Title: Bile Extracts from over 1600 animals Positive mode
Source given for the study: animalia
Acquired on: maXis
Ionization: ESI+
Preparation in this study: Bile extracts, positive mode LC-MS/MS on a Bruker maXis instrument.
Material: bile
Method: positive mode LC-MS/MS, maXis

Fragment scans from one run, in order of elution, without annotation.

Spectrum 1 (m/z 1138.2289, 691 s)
168.0422 1
241.0795 1
275.9543 2
302.0617 2
355.0620 2
580.0655 1
1135.1921 2
1135.2450 2
1136.2467 2
1138.2361 100

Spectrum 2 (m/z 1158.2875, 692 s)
1153.2764 42
1154.2791 96
1155.0304 5
1155.2781 100
1156.2775 57
1158.2799 12

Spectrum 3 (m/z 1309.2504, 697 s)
467.0974 23
541.1207 100
542.1116 61
543.1190 35
615.1335 25
616.1369 19
655.1426 43
656.1364 28
657.1271 15
730.1574 15

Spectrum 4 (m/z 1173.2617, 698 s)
239.0849 13
467.0798 23
541.1220 100
542.1205 45
543.0569 15
543.1132 34
615.1337 32
617.1288 17
655.1345 30
656.1315 20

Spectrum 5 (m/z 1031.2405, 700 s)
239.0841 6
240.0961 5
355.0691 10
356.0683 7
359.0283 8
360.0180 5
372.0955 6
489.0490 7
1027.3235 5
1031.2432 100

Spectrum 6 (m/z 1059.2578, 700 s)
167.0509 31
226.9465 22
239.0941 47
241.0901 23
299.0631 43
301.0487 24
355.0623 59
356.0706 45
429.0881 25
1059.2439 100

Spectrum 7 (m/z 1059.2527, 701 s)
167.0527 25
239.0910 29
240.0957 26
299.0561 31
300.0609 21
355.0653 27
357.0634 18
359.0282 24
360.0289 15
1059.2574 100

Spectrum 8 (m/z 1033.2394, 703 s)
226.9502 4
355.0716 7
830.5184 7
1030.7317 5
1030.9951 4
1031.2496 100
1033.2452 73

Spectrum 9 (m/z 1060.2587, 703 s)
225.0436 16
239.0930 26
240.0976 23
295.0888 12
300.0591 15
355.0606 24
356.0709 18
357.0477 16
429.0795 14
1060.2604 100

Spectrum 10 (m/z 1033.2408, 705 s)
226.9543 5
239.0734 7
285.0136 5
355.0695 6
554.9646 5
830.4959 9
1029.2827 7
1030.3214 5
1031.2394 100
1033.2472 98

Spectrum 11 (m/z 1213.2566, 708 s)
301.0576 6
355.0695 6
541.1235 29
615.1078 7
615.1387 6
655.1417 12
1151.2562 11
1211.0397 9
1211.2485 85
1213.2646 100

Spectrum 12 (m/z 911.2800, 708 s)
163.0601 10
168.0585 10
226.9519 15
237.0793 87
238.0793 33
239.0314 11
239.0750 31
355.0621 16
361.0305 10
911.2734 100

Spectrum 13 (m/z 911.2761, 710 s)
223.0640 5
224.0548 5
226.9478 5
237.0772 74
238.0807 21
239.0742 18
240.0757 4
285.0082 6
312.0923 5
911.2742 100

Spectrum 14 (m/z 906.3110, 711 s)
181.0602 5
223.0639 5
226.9519 9
237.0764 100
238.0773 15
239.0777 11
299.0609 9
311.0930 5
355.0570 7
373.0891 5

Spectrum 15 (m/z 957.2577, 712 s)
237.0770 100
238.0785 44
239.0739 31
240.0761 6
957.2562 81

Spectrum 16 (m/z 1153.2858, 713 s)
285.0066 5
357.0396 5
372.1017 5
373.0990 6
1017.2643 6
1018.2195 6
1019.2783 6
1151.0190 4
1151.2822 100
1153.2825 95

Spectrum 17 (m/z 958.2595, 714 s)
181.0657 4
237.0768 61
238.0772 25
239.0735 21
240.0735 4
311.0789 3
311.1003 4
312.0991 3
958.2574 100

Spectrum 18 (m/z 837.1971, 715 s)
226.9472 8
239.0905 15
240.0932 6
299.0558 15
300.0578 8
301.0588 7
355.0679 18
356.0699 10
357.0605 9
837.1959 100

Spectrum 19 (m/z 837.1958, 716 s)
167.0513 6
226.9480 5
239.0934 12
299.0596 10
300.0591 4
301.0536 4
355.0677 10
356.0648 7
357.0656 6
837.1917 100

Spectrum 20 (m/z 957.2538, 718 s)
226.9485 20
237.0759 71
238.0744 21
239.0863 22
326.0569 7
485.9713 5
953.6025 5
957.2526 100

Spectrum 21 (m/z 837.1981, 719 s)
167.0517 4
239.0922 9
240.0952 4
299.0587 8
300.0568 3
301.0577 3
355.0701 8
356.0661 6
357.0666 7
837.1977 100

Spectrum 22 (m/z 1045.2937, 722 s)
226.9513 8
299.0644 10
355.0680 22
356.0523 7
356.0783 7
357.0727 7
359.0276 14
373.0941 9
430.9141 8
1045.2947 100

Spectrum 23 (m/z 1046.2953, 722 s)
226.9516 4
299.0579 7
301.0514 4
355.0641 5
356.0681 5
357.0632 5
359.0268 5
360.0262 4
373.0808 4
1046.2892 100

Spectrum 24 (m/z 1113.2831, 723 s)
467.0991 31
475.1249 38
541.1190 81
542.1236 41
549.1413 98
550.1427 34
1045.3040 100
1046.2919 94
1047.2987 92
1048.2855 49

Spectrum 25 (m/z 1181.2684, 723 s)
430.9048 4
549.1481 5
1045.2961 87
1046.1035 6
1046.2980 100
1047.0232 4
1047.2941 80
1048.2935 53
1049.2825 27
1050.2740 5

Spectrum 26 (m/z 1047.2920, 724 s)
1045.2881 100
1047.2913 94

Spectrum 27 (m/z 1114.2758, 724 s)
541.1182 85
542.1179 34
549.1411 76
550.1386 38
615.1367 28
623.1537 32
1045.2871 100
1046.2915 90
1047.2924 91
1048.2942 47

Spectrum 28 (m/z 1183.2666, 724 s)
1045.2942 95
1046.0948 5
1046.2893 100
1047.1077 6
1047.2922 92
1048.1348 5
1048.2876 54
1049.1598 5
1049.2943 29
1050.2825 12

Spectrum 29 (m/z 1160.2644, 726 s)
541.1182 99
542.1157 38
543.1160 34
595.1262 70
596.1196 34
1091.2789 92
1092.2811 100
1093.2844 87
1094.2781 64
1095.2728 39

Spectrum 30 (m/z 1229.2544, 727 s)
1091.2749 100
1092.0575 6
1092.2816 98
1093.0930 8
1093.2833 92
1094.1299 8
1094.2775 66
1095.2780 33
1096.2570 17
1097.2869 5
